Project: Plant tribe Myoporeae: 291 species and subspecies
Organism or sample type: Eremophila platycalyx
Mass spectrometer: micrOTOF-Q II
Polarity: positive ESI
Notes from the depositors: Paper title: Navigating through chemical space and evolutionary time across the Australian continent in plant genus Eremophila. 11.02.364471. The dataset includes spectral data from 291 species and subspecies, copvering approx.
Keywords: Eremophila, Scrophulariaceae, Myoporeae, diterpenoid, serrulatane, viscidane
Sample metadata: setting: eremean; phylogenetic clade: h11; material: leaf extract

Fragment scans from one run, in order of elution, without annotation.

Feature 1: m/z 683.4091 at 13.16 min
[315.1949, 100%] [287.2007, 81%] [333.2061, 58%] [297.1848, 58%] [316.1980, 26%] [288.2032, 22%] [269.1901, 17%] [241.1961, 16%] [231.1367, 15%] [334.2112, 14%]

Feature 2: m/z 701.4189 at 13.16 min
[315.1956, 100%] [287.2008, 76%] [333.2065, 65%] [297.1855, 50%] [316.1987, 21%] [288.2041, 17%] [334.2081, 16%] [269.1901, 14%] [231.1372, 11%] [241.1957, 10%]

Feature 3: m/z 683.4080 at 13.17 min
[315.1958, 100%] [287.2011, 85%] [297.1853, 59%] [333.2066, 51%] [316.1982, 22%] [288.2057, 17%] [269.1884, 15%] [231.1389, 14%] [334.2126, 13%] [241.1947, 13%]

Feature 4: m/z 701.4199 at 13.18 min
[315.1963, 100%] [287.2004, 69%] [333.2062, 61%] [297.1858, 47%] [316.2002, 22%] [288.2041, 16%] [334.2095, 15%] [269.1904, 13%] [241.1948, 12%] [231.1388, 12%]

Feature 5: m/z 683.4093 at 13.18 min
[315.1959, 100%] [287.2011, 89%] [297.1850, 59%] [333.2069, 59%] [316.2003, 22%] [269.1883, 19%] [288.2064, 15%] [231.1391, 14%] [334.2110, 14%] [241.1969, 14%]

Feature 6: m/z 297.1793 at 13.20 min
[241.1261, 100%] [226.1320, 73%] [183.1170, 49%] [255.1470, 48%] [142.0799, 38%] [129.0707, 34%] [105.0755, 34%] [95.0848, 33%] [121.1217, 33%] [155.0876, 33%]

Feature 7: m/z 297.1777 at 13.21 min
[241.1233, 100%] [183.1149, 79%] [185.1233, 67%] [226.1361, 65%] [198.1377, 57%] [143.0805, 50%] [145.1158, 47%] [197.1317, 39%] [258.1206, 36%] [133.0963, 35%]

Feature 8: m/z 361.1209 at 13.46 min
[221.0824, 100%] [167.0341, 52%] [343.1918, 21%] [222.0873, 15%] [193.0511, 14%] [168.0386, 14%] [181.0836, 9%] [194.0506, 7%] [147.0784, 7%] [359.1066, 7%]

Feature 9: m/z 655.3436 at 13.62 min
[331.1908, 100%] [313.1808, 25%] [332.1953, 19%] [349.2065, 17%] [314.1823, 10%] [257.1183, 8%] [289.1497, 6%] [257.1943, 6%] [258.1270, 6%] [271.1430, 6%]

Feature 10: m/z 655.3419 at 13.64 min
[331.1924, 100%] [332.1938, 21%] [349.2056, 18%] [313.1771, 17%] [289.1434, 10%] [290.1474, 4%]

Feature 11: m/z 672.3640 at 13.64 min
[331.1893, 100%] [313.1768, 20%] [349.1995, 20%] [332.1918, 18%] [350.2183, 10%] [289.1377, 7%] [314.1851, 5%]

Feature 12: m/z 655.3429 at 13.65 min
[331.1906, 100%] [332.1934, 24%] [313.1793, 20%] [349.1983, 17%] [289.1429, 9%] [314.1883, 4%]

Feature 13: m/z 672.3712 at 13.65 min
[331.1902, 100%] [313.1805, 29%] [349.2014, 24%] [332.1943, 19%] [289.1418, 8%] [333.2059, 7%] [290.1469, 5%] [314.1830, 5%] [269.1224, 4%]

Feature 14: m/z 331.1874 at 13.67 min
[329.1029, 100%] [296.0656, 68%] [297.0728, 47%] [314.0764, 32%] [268.0738, 30%] [315.0830, 29%] [269.0733, 18%] [313.1829, 9%] [287.2094, 8%] [131.0490, 7%]

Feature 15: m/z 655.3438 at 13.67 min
[331.1911, 100%] [332.1927, 21%] [313.1859, 18%] [349.2011, 15%] [289.1390, 8%] [314.1831, 7%] [350.2110, 5%]

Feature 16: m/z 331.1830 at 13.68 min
[329.1021, 100%] [296.0672, 64%] [297.0718, 44%] [314.0786, 39%] [268.0716, 37%] [315.0817, 28%] [269.0789, 28%] [69.0701, 14%] [132.0495, 11%] [71.0481, 11%]

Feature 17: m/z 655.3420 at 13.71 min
[331.1913, 100%] [332.1956, 20%] [313.1754, 20%] [349.1975, 18%] [289.1418, 13%] [350.2138, 7%] [225.1281, 4%]

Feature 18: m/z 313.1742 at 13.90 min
[257.1180, 100%] [155.0479, 43%] [143.0859, 28%] [170.0704, 21%] [169.0965, 20%] [183.1266, 18%] [226.1356, 17%] [258.1294, 17%] [243.1373, 17%] [105.0699, 16%]

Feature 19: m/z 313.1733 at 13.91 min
[257.1168, 100%] [155.0513, 32%] [211.1097, 22%] [157.0968, 21%] [243.1370, 20%] [169.0979, 20%] [271.1285, 20%] [272.1339, 17%] [155.0828, 17%] [183.1193, 16%]

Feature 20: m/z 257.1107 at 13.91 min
[155.0490, 100%] [142.0778, 51%] [257.1136, 48%] [135.0423, 31%] [170.0722, 19%] [169.0990, 18%] [143.0854, 18%] [141.0710, 14%] [168.0876, 14%] [171.0800, 14%]

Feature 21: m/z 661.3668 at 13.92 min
[313.1791, 100%] [257.1163, 54%] [314.1850, 17%] [258.1250, 9%] [315.1943, 5%]

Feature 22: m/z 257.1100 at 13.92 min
[155.0488, 100%] [142.0797, 29%] [135.0447, 21%] [154.0807, 17%] [169.1000, 15%] [129.0666, 14%] [169.0726, 13%] [171.0749, 13%] [170.0671, 12%] [143.0824, 12%]

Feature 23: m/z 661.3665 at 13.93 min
[313.1784, 100%] [257.1165, 43%] [314.1900, 22%] [258.1197, 11%] [109.1031, 5%]

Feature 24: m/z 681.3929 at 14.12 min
[315.1978, 100%] [331.1904, 88%] [313.1786, 81%] [285.1837, 66%] [663.3913, 62%] [287.1985, 55%] [664.3832, 39%] [333.2070, 38%] [239.1776, 37%] [297.1863, 33%]

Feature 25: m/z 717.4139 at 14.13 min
[663.3877, 100%] [315.1971, 66%] [331.1918, 59%] [313.1793, 47%] [664.3926, 47%] [333.2044, 38%] [287.2032, 30%] [285.1888, 26%] [297.1843, 24%] [645.3863, 21%]

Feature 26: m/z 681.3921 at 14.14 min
[315.1951, 100%] [331.1906, 83%] [663.3903, 77%] [313.1800, 69%] [285.1852, 57%] [287.2030, 54%] [239.1793, 43%] [333.2057, 39%] [297.1818, 35%] [664.3998, 31%]

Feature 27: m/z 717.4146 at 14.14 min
[663.3905, 100%] [664.3880, 60%] [331.1895, 57%] [315.1936, 51%] [313.1778, 45%] [645.3801, 34%] [287.2024, 31%] [285.1856, 29%] [333.2059, 29%] [297.1832, 19%]

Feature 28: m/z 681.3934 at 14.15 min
[315.1973, 100%] [331.1932, 79%] [663.3887, 76%] [313.1827, 62%] [285.1853, 53%] [287.2000, 46%] [297.1812, 43%] [239.1819, 34%] [333.2047, 34%] [664.3954, 33%]

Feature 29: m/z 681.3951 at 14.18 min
[315.1947, 100%] [663.3964, 77%] [331.1880, 76%] [313.1791, 74%] [285.1856, 61%] [287.2025, 41%] [333.2061, 34%] [664.4001, 34%] [297.1885, 31%] [645.3768, 28%]

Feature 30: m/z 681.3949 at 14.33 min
[315.1963, 100%] [331.1899, 88%] [663.3806, 87%] [285.1836, 62%] [313.1776, 52%] [664.3934, 41%] [297.1846, 36%] [333.2044, 33%] [287.1957, 31%] [645.3761, 23%]

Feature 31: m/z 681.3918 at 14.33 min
[331.1906, 100%] [663.3866, 100%] [315.1962, 81%] [313.1817, 62%] [285.1834, 61%] [664.3946, 51%] [297.1851, 50%] [287.1985, 49%] [333.2108, 39%] [332.1967, 30%]

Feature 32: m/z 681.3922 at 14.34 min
[315.1960, 100%] [331.1889, 91%] [663.3917, 70%] [313.1788, 61%] [664.3909, 34%] [285.1848, 31%] [333.2079, 30%] [287.2039, 30%] [297.1819, 25%] [239.1821, 18%]

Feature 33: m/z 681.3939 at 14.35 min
[331.1921, 100%] [663.3852, 92%] [315.1954, 91%] [313.1792, 60%] [287.1978, 46%] [664.3966, 43%] [297.1810, 38%] [285.1846, 34%] [333.2046, 31%] [332.1944, 27%]

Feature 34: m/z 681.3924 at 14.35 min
[331.1900, 100%] [663.3871, 86%] [315.1952, 83%] [313.1804, 55%] [664.3928, 42%] [287.2007, 35%] [333.2053, 33%] [297.1837, 32%] [285.1856, 29%] [316.1981, 22%]

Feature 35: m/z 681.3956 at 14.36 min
[663.3891, 100%] [315.1968, 91%] [331.1914, 91%] [313.1810, 60%] [664.3928, 59%] [287.1993, 41%] [285.1849, 41%] [297.1850, 37%] [333.2100, 32%] [645.3786, 22%]

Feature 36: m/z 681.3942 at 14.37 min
[315.1946, 100%] [331.1901, 86%] [663.3871, 81%] [313.1799, 73%] [664.3953, 42%] [297.1851, 41%] [287.2004, 39%] [285.1827, 38%] [333.2068, 28%] [645.3754, 26%]

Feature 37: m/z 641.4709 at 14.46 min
[303.2312, 100%] [257.2277, 73%] [304.2355, 31%] [285.2202, 30%] [247.1695, 29%] [221.1507, 23%] [201.1636, 20%] [258.2305, 19%] [179.1066, 18%] [109.1014, 18%]

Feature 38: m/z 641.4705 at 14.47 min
[257.2263, 100%] [303.2321, 71%] [285.2218, 31%] [258.2262, 24%] [247.1678, 23%] [304.2372, 19%] [207.1416, 14%] [123.1160, 13%] [275.2345, 11%] [109.0974, 11%]

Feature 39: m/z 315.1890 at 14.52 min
[69.0698, 100%] [299.2010, 73%] [149.0614, 65%] [145.1005, 44%] [135.0430, 41%] [117.0694, 39%] [95.0836, 37%] [105.0697, 36%] [119.0824, 36%] [171.0825, 31%]

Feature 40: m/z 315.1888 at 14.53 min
[69.0694, 100%] [149.0606, 47%] [117.0694, 46%] [299.1987, 43%] [135.0442, 41%] [143.0856, 40%] [131.0862, 37%] [205.0895, 32%] [189.0877, 28%] [131.0487, 28%]

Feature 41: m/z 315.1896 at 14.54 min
[69.0695, 100%] [205.0859, 55%] [117.0689, 52%] [131.0490, 44%] [135.0442, 36%] [129.0696, 36%] [143.0865, 35%] [149.0605, 30%] [171.0794, 30%] [131.0854, 29%]

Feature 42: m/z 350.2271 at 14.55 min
[315.1959, 100%] [316.1995, 24%] [203.0699, 15%] [161.0587, 8%] [297.1859, 8%] [299.1997, 6%] [333.2100, 5%] [117.0685, 5%] [69.0708, 5%] [149.0605, 4%]

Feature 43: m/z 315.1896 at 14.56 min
[69.0702, 100%] [131.0500, 41%] [205.0863, 38%] [117.0703, 34%] [149.0606, 27%] [135.0445, 23%] [143.0862, 22%] [204.0818, 17%] [131.0868, 16%] [129.0698, 15%]

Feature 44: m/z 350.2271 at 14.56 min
[315.1955, 100%] [203.0698, 21%] [316.2027, 21%] [149.0594, 10%] [297.1816, 9%] [117.0668, 9%] [161.0565, 8%] [241.1218, 6%] [333.2075, 6%] [299.2013, 5%]

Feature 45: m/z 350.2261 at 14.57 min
[315.1957, 100%] [316.2000, 25%] [203.0714, 16%] [297.1828, 10%] [69.0689, 10%] [149.0608, 8%] [161.0601, 8%] [135.0456, 7%] [333.2062, 7%] [117.0708, 6%]

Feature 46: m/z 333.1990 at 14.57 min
[315.1954, 100%] [316.1984, 26%] [149.0606, 16%] [117.0697, 12%] [161.0606, 8%] [297.1789, 8%] [105.0703, 7%] [131.0853, 7%] [69.0687, 6%] [189.0529, 6%]

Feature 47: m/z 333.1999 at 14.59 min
[315.1958, 100%] [316.1980, 28%] [149.0587, 22%] [117.0693, 11%] [297.1818, 11%] [95.0870, 7%] [203.0686, 6%] [129.0715, 6%] [189.0516, 6%] [145.1002, 5%]

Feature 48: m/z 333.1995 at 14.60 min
[315.1952, 100%] [316.1979, 16%] [117.0686, 14%] [149.0610, 10%] [69.0676, 6%] [203.0731, 6%] [135.0435, 6%] [161.0583, 5%] [105.0714, 5%] [297.1861, 5%]

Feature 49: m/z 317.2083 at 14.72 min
[315.1965, 100%] [69.0695, 47%] [117.0705, 23%] [205.0854, 23%] [105.0701, 22%] [131.0484, 22%] [145.1025, 17%] [143.0848, 15%] [129.0716, 15%] [149.0596, 14%]

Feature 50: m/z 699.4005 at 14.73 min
[331.1927, 100%] [285.1835, 66%] [303.1964, 57%] [315.1937, 53%] [332.1932, 45%] [287.1974, 44%] [333.2067, 41%] [313.1778, 39%] [349.1976, 36%] [239.1840, 36%]

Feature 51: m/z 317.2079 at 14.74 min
[315.1980, 100%] [69.0692, 32%] [105.0687, 24%] [117.0700, 20%] [143.0844, 17%] [131.0474, 17%] [149.0596, 16%] [91.0548, 15%] [131.0859, 14%] [145.0978, 14%]

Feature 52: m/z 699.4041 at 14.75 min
[331.1900, 100%] [303.1954, 48%] [285.1863, 44%] [239.1847, 39%] [349.2000, 37%] [315.1916, 33%] [313.1816, 32%] [287.2010, 29%] [333.2067, 29%] [332.2010, 23%]

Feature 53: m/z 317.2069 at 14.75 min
[315.1926, 100%] [105.0699, 44%] [69.0693, 32%] [91.0531, 28%] [117.0704, 23%] [131.0488, 20%] [131.0851, 19%] [109.0995, 19%] [145.1015, 18%] [143.0815, 17%]

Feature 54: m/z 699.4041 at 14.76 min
[331.1902, 100%] [303.1956, 40%] [239.1798, 37%] [315.1944, 37%] [285.1871, 37%] [313.1790, 33%] [287.1978, 25%] [257.1925, 24%] [333.2056, 22%] [297.1888, 21%]

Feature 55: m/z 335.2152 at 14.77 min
[105.0679, 100%] [315.1942, 48%] [151.0776, 33%] [95.0835, 31%] [145.1032, 29%] [316.1931, 26%] [131.0849, 26%] [91.0546, 24%] [69.0709, 24%] [109.1016, 23%]

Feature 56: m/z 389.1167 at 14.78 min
[374.0978, 100%] [359.0753, 63%] [375.1112, 23%] [343.0762, 15%] [328.0900, 15%] [356.0900, 13%] [360.0905, 13%] [376.0987, 12%] [376.1827, 11%] [355.1326, 9%]

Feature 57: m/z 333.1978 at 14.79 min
[117.0695, 100%] [315.1977, 99%] [131.0859, 75%] [175.0762, 60%] [161.0610, 47%] [149.0587, 47%] [287.2049, 44%] [83.0850, 43%] [91.0556, 43%] [217.1220, 42%]

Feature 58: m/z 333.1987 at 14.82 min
[117.0701, 100%] [161.0601, 87%] [149.0578, 81%] [131.0865, 69%] [83.0856, 64%] [105.0685, 62%] [69.0702, 54%] [145.1012, 53%] [315.1922, 49%] [175.0739, 47%]

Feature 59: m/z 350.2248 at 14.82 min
[297.1864, 100%] [315.1964, 67%] [69.0707, 60%] [117.0716, 47%] [149.0621, 44%] [91.0538, 39%] [109.1012, 37%] [95.0848, 37%] [129.0706, 36%] [298.1918, 34%]

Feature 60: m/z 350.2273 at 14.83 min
[297.1833, 100%] [69.0698, 90%] [315.1996, 69%] [129.0697, 59%] [159.1147, 47%] [95.0870, 46%] [161.0600, 43%] [241.1964, 41%] [185.1292, 40%] [149.0602, 40%]

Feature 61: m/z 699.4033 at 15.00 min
[331.1919, 100%] [303.1934, 92%] [239.1790, 83%] [285.1828, 65%] [315.1927, 47%] [257.1896, 42%] [333.2028, 33%] [313.1788, 31%] [287.2007, 31%] [332.1949, 26%]

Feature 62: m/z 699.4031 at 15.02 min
[303.1924, 100%] [331.1903, 98%] [239.1791, 77%] [285.1837, 52%] [287.1994, 52%] [315.1954, 46%] [333.2048, 44%] [313.1785, 38%] [349.2036, 31%] [257.1931, 30%]

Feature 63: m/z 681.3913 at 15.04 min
[331.1913, 100%] [313.1815, 87%] [315.1946, 80%] [663.3825, 53%] [297.1823, 41%] [287.1978, 32%] [645.3810, 26%] [333.2073, 25%] [664.3835, 22%] [332.1942, 21%]

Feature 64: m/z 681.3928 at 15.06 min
[331.1888, 100%] [315.1944, 98%] [313.1801, 68%] [663.3788, 54%] [297.1834, 42%] [287.2029, 38%] [664.3896, 30%] [645.3824, 30%] [333.2059, 30%] [257.1205, 21%]

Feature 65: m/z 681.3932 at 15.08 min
[331.1890, 100%] [315.1958, 80%] [313.1800, 64%] [663.3898, 48%] [333.2046, 42%] [297.1855, 37%] [287.1990, 36%] [664.3881, 28%] [645.3770, 28%] [257.1176, 21%]

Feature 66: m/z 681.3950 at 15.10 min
[331.1898, 100%] [315.1956, 99%] [313.1812, 61%] [663.3892, 57%] [333.2072, 43%] [287.2014, 39%] [297.1848, 38%] [645.3771, 33%] [664.3910, 32%] [332.1926, 24%]

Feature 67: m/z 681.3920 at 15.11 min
[315.1963, 100%] [331.1906, 86%] [313.1805, 65%] [333.2063, 50%] [663.3853, 49%] [287.2003, 40%] [297.1860, 36%] [645.3792, 27%] [664.3892, 24%] [316.1992, 21%]

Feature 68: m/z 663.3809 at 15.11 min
[315.1976, 100%] [287.2013, 46%] [297.1828, 31%] [333.2033, 27%] [331.1921, 23%] [313.1811, 21%] [316.1989, 13%] [241.1948, 12%] [175.0760, 11%] [205.1225, 9%]

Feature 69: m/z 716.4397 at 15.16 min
[333.2073, 100%] [315.1933, 77%] [663.3878, 37%] [350.2274, 33%] [331.2254, 28%] [334.2098, 28%] [331.1882, 23%] [287.2029, 23%] [297.1920, 22%] [664.3867, 22%]

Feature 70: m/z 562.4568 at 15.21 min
[562.4644, 100%] [446.0148, 8%] [283.2200, 4%] [232.2498, 4%] [232.2008, 3%]

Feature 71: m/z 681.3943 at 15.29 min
[315.1971, 100%] [331.1922, 94%] [313.1805, 62%] [663.3900, 61%] [297.1874, 37%] [287.2010, 34%] [664.3876, 30%] [645.3765, 30%] [333.2060, 25%] [316.1981, 25%]

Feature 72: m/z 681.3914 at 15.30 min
[331.1907, 100%] [315.1951, 81%] [663.3881, 60%] [313.1807, 52%] [645.3772, 35%] [297.1841, 33%] [664.3892, 29%] [287.2019, 26%] [333.2078, 24%] [332.1964, 20%]

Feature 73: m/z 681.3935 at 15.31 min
[331.1902, 100%] [315.1960, 68%] [663.3894, 59%] [313.1792, 51%] [664.3895, 29%] [645.3771, 28%] [297.1864, 25%] [287.1989, 23%] [332.1941, 21%] [333.2032, 20%]

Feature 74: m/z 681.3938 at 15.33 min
[331.1920, 100%] [315.1949, 82%] [663.3891, 73%] [313.1795, 57%] [645.3741, 35%] [664.3938, 29%] [297.1851, 29%] [287.2003, 27%] [316.1974, 22%] [333.2051, 22%]

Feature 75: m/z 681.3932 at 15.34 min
[315.1946, 100%] [331.1917, 91%] [663.3898, 66%] [313.1784, 58%] [664.3893, 38%] [645.3772, 37%] [297.1868, 30%] [287.2004, 27%] [332.1953, 23%] [316.1984, 19%]

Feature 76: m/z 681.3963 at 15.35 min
[315.1957, 100%] [331.1912, 88%] [663.3887, 75%] [313.1804, 56%] [645.3792, 41%] [664.3943, 35%] [297.1845, 32%] [287.2011, 21%] [316.2005, 21%] [333.2082, 20%]

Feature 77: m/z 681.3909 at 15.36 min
[315.1949, 100%] [331.1906, 91%] [663.3889, 75%] [313.1802, 63%] [645.3785, 36%] [664.3913, 35%] [297.1842, 27%] [316.1998, 23%] [287.2006, 21%] [333.2064, 17%]

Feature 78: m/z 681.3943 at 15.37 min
[315.1966, 100%] [663.3864, 69%] [331.1927, 62%] [313.1813, 48%] [645.3786, 38%] [664.3935, 33%] [297.1872, 29%] [287.1993, 28%] [316.2002, 24%] [285.1853, 21%]

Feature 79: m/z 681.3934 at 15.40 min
[315.1953, 100%] [331.1905, 74%] [663.3864, 58%] [313.1822, 51%] [297.1854, 41%] [645.3804, 35%] [287.2006, 30%] [664.3943, 23%] [285.1860, 22%] [333.2072, 21%]

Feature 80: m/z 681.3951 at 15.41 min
[315.1954, 100%] [331.1940, 64%] [313.1805, 56%] [663.3878, 50%] [287.2014, 43%] [645.3771, 40%] [285.1872, 35%] [297.1854, 32%] [646.3801, 26%] [333.2054, 24%]

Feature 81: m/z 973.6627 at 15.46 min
[487.3423, 100%] [488.3508, 34%] [469.3430, 22%] [425.3418, 14%] [470.3317, 10%] [451.3216, 10%] [425.4059, 8%] [488.4618, 6%] [441.3423, 6%] [489.3398, 6%]

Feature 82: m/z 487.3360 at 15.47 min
[405.3191, 100%] [451.3199, 70%] [469.3373, 63%] [259.1693, 56%] [213.1647, 53%] [193.1583, 51%] [433.3062, 47%] [175.1492, 46%] [95.0850, 44%] [249.1502, 39%]

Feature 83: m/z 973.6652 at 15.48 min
[487.3418, 100%] [488.3458, 32%] [469.3344, 30%] [425.3378, 15%] [470.3378, 13%] [973.6699, 10%] [451.3236, 7%] [489.3463, 5%] [441.3350, 5%]

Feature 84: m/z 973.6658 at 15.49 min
[487.3417, 100%] [469.3337, 33%] [488.3428, 29%] [470.3327, 10%] [425.3395, 9%] [973.6804, 8%] [451.3237, 6%]

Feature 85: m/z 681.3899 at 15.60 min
[315.1950, 100%] [645.3787, 86%] [313.1798, 81%] [331.1918, 70%] [663.3843, 45%] [646.3842, 42%] [285.1839, 35%] [664.3974, 32%] [316.1996, 26%] [627.3734, 25%]

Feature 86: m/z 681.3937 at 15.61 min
[645.3784, 100%] [315.1959, 100%] [331.1930, 82%] [313.1807, 77%] [663.3879, 63%] [646.3847, 41%] [627.3668, 33%] [285.1830, 30%] [297.1883, 29%] [664.3911, 27%]

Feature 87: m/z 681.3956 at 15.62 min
[645.3786, 100%] [315.1959, 80%] [331.1900, 71%] [313.1795, 64%] [663.3935, 56%] [646.3837, 40%] [627.3688, 31%] [297.1838, 28%] [664.3911, 28%] [239.1805, 27%]

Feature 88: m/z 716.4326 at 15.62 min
[645.3796, 100%] [663.3903, 57%] [331.1911, 45%] [315.1981, 43%] [646.3753, 28%] [313.1843, 26%] [664.3976, 24%] [627.3628, 20%] [316.2038, 18%] [664.4808, 17%]

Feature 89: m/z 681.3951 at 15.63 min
[315.1955, 100%] [645.3787, 92%] [331.1922, 79%] [313.1798, 77%] [663.3900, 71%] [646.3842, 52%] [664.3885, 38%] [285.1877, 35%] [316.2002, 28%] [627.3691, 27%]

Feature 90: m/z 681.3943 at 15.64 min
[315.1965, 100%] [645.3808, 98%] [313.1806, 75%] [331.1912, 75%] [663.3876, 74%] [646.3813, 51%] [285.1851, 38%] [627.3694, 31%] [664.3924, 31%] [316.2039, 26%]

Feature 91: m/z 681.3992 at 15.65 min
[315.1965, 100%] [645.3791, 86%] [331.1918, 73%] [663.3920, 68%] [313.1826, 63%] [664.3823, 39%] [646.3784, 37%] [316.1974, 29%] [285.1838, 28%] [627.3651, 26%]

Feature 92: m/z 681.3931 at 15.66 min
[315.1960, 100%] [663.3884, 79%] [331.1907, 63%] [645.3777, 59%] [313.1823, 48%] [664.3907, 35%] [646.3897, 32%] [285.1850, 31%] [316.2015, 22%] [297.1869, 16%]

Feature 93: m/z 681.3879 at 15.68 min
[315.1961, 100%] [663.3933, 69%] [645.3730, 50%] [331.1913, 45%] [313.1797, 42%] [664.3876, 35%] [285.1841, 27%] [316.1985, 26%] [646.3823, 23%] [239.1821, 18%]

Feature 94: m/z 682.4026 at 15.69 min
[315.1948, 100%] [663.3908, 68%] [331.1909, 45%] [645.3753, 44%] [313.1811, 33%] [664.3952, 32%] [285.1868, 31%] [316.1971, 22%] [239.1798, 18%] [646.3870, 13%]

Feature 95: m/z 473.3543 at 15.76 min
[455.3493, 100%] [437.3485, 45%] [165.0886, 30%] [215.1405, 27%] [233.1535, 25%] [456.3600, 22%] [121.1027, 17%] [167.1059, 15%] [203.1821, 15%] [217.1992, 15%]

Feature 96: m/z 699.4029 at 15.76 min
[315.1954, 100%] [287.2018, 82%] [333.2080, 66%] [297.1829, 51%] [331.1908, 41%] [316.1994, 22%] [334.2103, 20%] [269.1856, 19%] [288.2060, 19%] [313.1842, 16%]

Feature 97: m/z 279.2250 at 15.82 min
[81.0702, 100%] [95.0861, 84%] [67.0553, 74%] [109.0983, 29%] [123.1150, 15%] [107.0867, 11%] [69.0723, 10%] [82.0720, 8%] [93.0688, 7%] [65.0415, 7%]

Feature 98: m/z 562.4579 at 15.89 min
[562.4589, 100%] [272.1492, 4%] [489.4141, 4%]

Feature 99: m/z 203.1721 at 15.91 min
[105.0694, 100%] [147.1174, 79%] [119.0866, 69%] [91.0549, 61%] [133.0996, 47%] [109.1011, 34%] [79.0560, 31%] [107.0857, 29%] [93.0693, 28%] [95.0861, 27%]

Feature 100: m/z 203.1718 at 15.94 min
[105.0704, 100%] [147.1166, 52%] [119.0856, 48%] [133.1006, 33%] [91.0543, 31%] [81.0697, 26%] [95.0860, 20%] [67.0538, 17%] [107.0856, 17%] [93.0693, 17%]
